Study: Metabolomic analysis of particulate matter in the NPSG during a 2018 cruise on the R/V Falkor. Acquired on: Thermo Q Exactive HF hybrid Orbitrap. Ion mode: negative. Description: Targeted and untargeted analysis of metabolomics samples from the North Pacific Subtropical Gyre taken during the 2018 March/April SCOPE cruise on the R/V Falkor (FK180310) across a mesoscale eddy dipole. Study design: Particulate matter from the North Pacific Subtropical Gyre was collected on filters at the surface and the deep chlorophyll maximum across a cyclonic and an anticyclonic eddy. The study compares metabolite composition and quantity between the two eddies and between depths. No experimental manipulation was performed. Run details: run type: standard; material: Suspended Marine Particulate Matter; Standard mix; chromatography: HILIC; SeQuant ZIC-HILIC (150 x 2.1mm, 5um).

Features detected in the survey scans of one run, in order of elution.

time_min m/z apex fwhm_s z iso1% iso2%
12.49 227.277 2.1e5 25 - - -
12.49 149.962 1.3e5 86 - - -
12.49 256.947 1.3e5 48 - - -
12.49 263.912 1.2e5 6 - - -
12.49 89.023 1.2e5 12 - - -
12.51 60.957 2.0e5 7 - - -
12.51 255.923 8.5e4 4 - - -
12.52 60.979 1.3e5 15 - - -
12.54 97.065 9.5e4 10 - - -
12.55 122.035 7.2e5 9 - - -
12.55 82.040 5.5e5 4 - - -
12.55 110.035 5.0e5 7 - - -
12.55 95.024 4.8e5 5 - - -
12.55 149.046 4.1e5 5 - - -
12.55 93.008 3.9e5 10 - - -
12.55 177.077 3.7e5 8 - - -
12.55 291.109 3.3e5 12 - - -
12.55 111.019 2.7e5 15 - - -
12.55 173.082 2.5e5 37 - - -
12.55 138.030 2.0e5 10 - - -
12.55 116.024 1.8e5 8 - - -
12.55 75.008 1.8e5 55 - - -
12.55 114.019 1.7e5 18 - - -
12.55 165.019 1.4e5 15 - - -
12.55 150.959 1.3e5 52 - - -
12.57 84.008 1.3e5 88 - - -
12.58 208.949 1.2e5 22 - - -
12.58 94.963 9.4e4 8 - - -
12.61 96.969 8.2e4 8 - - -
12.63 68.013 7.3e5 4 - - -
12.63 65.997 5.4e5 5 - - -
12.63 111.055 4.1e5 3 - - -
12.63 124.051 4.0e5 5 - - -
12.63 121.040 3.4e5 16 - - -
12.63 98.024 3.2e5 5 - - -
12.63 210.078 1.7e5 11 - - -
12.63 60.974 1.7e5 13 - - -
12.63 108.056 1.5e5 15 - - -
12.63 213.073 1.4e5 13 - - -
12.63 171.138 1.3e5 53 - - -
12.63 100.039 1.3e5 15 - - -
12.63 127.050 1.3e5 8 - - -
12.63 109.941 1.1e5 20 - - -
12.63 133.059 1.0e5 13 - - -
12.64 61.010 1.9e5 7 - - -
12.64 173.009 1.7e5 17 - - -
12.64 233.191 1.2e5 9 - - -
12.64 156.942 9.8e4 10 - - -
12.66 61.017 7.6e5 5 - - -
12.66 60.967 6.5e5 15 - - -
12.66 60.869 6.0e5 5 - - -
12.66 229.012 3.5e5 18 - - -
12.66 61.002 3.4e5 14 - - -
12.66 90.009 2.9e5 10 - - -
12.66 105.959 1.1e5 17 - - -
12.68 133.013 1.2e5 33 - - -
12.69 310.898 1.6e5 7 - - -
12.69 60.974 1.5e5 12 - - -
12.71 221.060 6.5e5 17 - - -
12.71 61.027 2.7e5 21 - - -
12.72 134.035 7.4e5 6 - - -
12.72 81.045 5.3e5 5 - - -
12.72 111.055 2.8e5 4 - - -
12.72 125.035 2.6e5 6 - - -
12.72 137.035 2.4e5 8 - - -
12.72 96.008 1.3e5 13 - - -
12.74 68.013 7.8e5 5 - - -
12.74 130.040 7.5e5 7 - - -
12.74 92.024 7.5e5 5 - - -
12.74 120.056 7.3e5 13 - - -
12.74 136.051 7.1e5 6 - - -
12.74 121.051 6.9e5 7 - - -
12.74 122.035 6.8e5 12 - - -
12.74 171.067 6.6e5 10 - - -
12.74 159.067 6.2e5 6 - - -
12.74 82.029 5.9e5 5 - - -
12.74 157.051 5.7e5 13 - - -
12.74 118.040 5.4e5 14 - - -
12.74 133.051 5.2e5 7 - - -
12.74 107.024 5.1e5 12 - - -
12.74 150.066 5.0e5 5 - - -
12.74 82.040 4.9e5 5 - - -
12.74 162.067 4.8e5 6 - - -
12.74 123.055 4.7e5 6 - - -
12.74 175.062 4.7e5 6 - - -
12.74 186.078 4.4e5 5 - - -
12.74 189.078 4.4e5 14 - - -
12.74 147.067 4.0e5 15 - - -
12.74 138.066 3.4e5 5 - - -
12.74 110.035 3.1e5 6 - - -
12.74 144.056 3.1e5 7 - - -
12.74 124.051 3.1e5 5 - - -
12.74 146.071 3.1e5 12 - - -
12.74 108.019 2.9e5 5 - - -
12.74 202.073 2.6e5 15 - - -
12.74 177.077 2.6e5 5 - - -
12.74 172.062 2.6e5 25 - - -
12.74 216.089 2.5e5 19 - - -
12.74 160.051 2.5e5 27 - - -
12.74 60.957 2.3e5 11 - - -
12.74 184.062 2.3e5 6 - - -
12.74 146.035 2.3e5 19 - - -
12.74 161.046 2.2e5 12 - - -
12.74 174.067 2.1e5 8 - - -
12.74 152.046 2.0e5 8 - - -
12.74 133.040 2.0e5 16 - - -
12.74 164.046 2.0e5 11 - - -
12.74 97.040 1.9e5 5 - - -
12.74 134.071 1.9e5 11 - - -
12.74 203.093 1.8e5 37 - - -
12.74 135.055 1.8e5 21 - - -
12.74 74.024 1.8e5 18 - - -
12.74 96.056 1.7e5 19 - - -
12.74 174.940 1.7e5 55 - - -
12.74 215.092 1.6e5 19 - - -
12.74 225.089 1.6e5 13 - - -
12.74 191.057 1.6e5 30 - - -
12.74 157.015 1.5e5 34 - - -
12.75 102.027 1.1e5 19 - - -
12.77 166.061 1.1e5 13 - - -
12.78 201.078 1.7e5 23 - - -
12.78 183.067 1.2e5 15 - - -
12.78 119.060 1.2e5 15 - - -
12.80 259.023 7.4e5 22 - - -
12.81 306.092 2.3e5 12 - - -
12.81 60.974 2.0e5 12 - - -
12.81 94.963 8.4e4 5 - - -
12.83 61.027 3.0e5 8 - - -
12.83 60.980 1.6e5 9 - - -
12.83 89.023 8.5e4 5 - - -
12.86 143.070 1.7e5 34 - - -
12.87 116.024 1.4e5 8 - - -
12.89 173.082 1.4e5 5 - - -
12.89 184.062 9.6e4 5 - - -
12.90 227.273 1.6e5 17 - - -
12.90 226.054 8.4e4 4 - - -
12.92 249.970 2.3e5 44 - - -
12.92 61.027 2.2e5 7 - - -
12.92 111.019 1.8e5 9 - - -
12.92 213.149 1.3e5 23 - - -
12.92 136.979 1.0e5 6 - - -
12.93 214.081 2.0e5 6 - - -
12.93 138.019 9.5e4 10 - - -
12.95 165.019 1.2e5 17 - - -
12.98 60.947 2.1e5 30 - - -
12.98 60.974 1.7e5 7 - - -
12.99 65.013 5.6e5 10 - - -
12.99 66.009 4.5e5 11 - - -
12.99 65.997 3.0e5 9 - - -
12.99 185.082 1.7e5 10 - - -
12.99 99.019 1.3e5 7 - - -
12.99 94.029 9.1e4 7 - - -
12.99 193.973 8.5e4 12 - - -
13.04 103.998 3.4e5 111 - - -
13.04 289.130 1.2e5 8 - - -
13.04 233.191 1.2e5 11 - - -
13.04 133.013 1.1e5 7 - - -
13.04 187.097 8.5e4 5 - - -
13.05 61.009 1.7e5 17 - - -
13.07 60.870 5.6e5 19 - - -
13.07 64.000 1.4e5 12 - - -
13.07 109.941 1.1e5 10 - - -
13.08 203.093 9.0e4 4 - - -
13.11 60.973 1.7e5 8 - - -
13.11 587.018 1.7e5 11 - - -
13.11 208.949 1.2e5 24 - - -
13.11 105.959 9.2e4 6 - - -
13.15 171.138 1.6e5 12 - - -
13.16 282.020 3.4e5 14 2 26 -
13.16 311.897 1.8e5 20 - - -
13.16 187.062 1.8e5 22 - - -
13.16 201.077 1.3e5 18 - - -
13.16 89.023 1.2e5 6 - - -
13.18 213.073 1.4e5 12 - - -
13.18 157.997 8.0e4 6 - - -
13.19 60.967 3.5e5 12 - - -
13.19 566.052 2.8e5 12 - - -
13.19 203.093 1.3e5 25 - - -
13.21 129.018 1.7e5 33 - - -
13.21 143.070 1.3e5 42 - - -
13.25 60.974 1.8e5 9 - - -
13.27 138.066 2.3e5 15 - - -
13.28 60.869 5.6e5 5 - - -
13.28 119.024 1.1e5 8 - - -
13.30 61.009 2.0e5 26 - - -
13.31 150.959 1.5e5 39 - - -
13.34 60.869 5.7e5 4 - - -
13.34 226.927 2.0e5 12 - - -
13.34 71.013 1.9e5 14 - - -
13.34 117.003 1.3e5 25 - - -
13.36 135.982 1.7e5 36 - - -
13.36 228.925 9.9e4 5 - - -
13.37 92.024 7.2e5 4 - - -
13.37 68.013 7.1e5 5 - - -
13.37 65.013 6.7e5 9 - - -
13.37 82.029 5.7e5 4 - - -
13.37 148.051 5.6e5 11 - - -
13.37 134.035 5.2e5 5 - - -
13.37 131.035 4.1e5 5 - - -
13.37 157.051 4.0e5 9 - - -
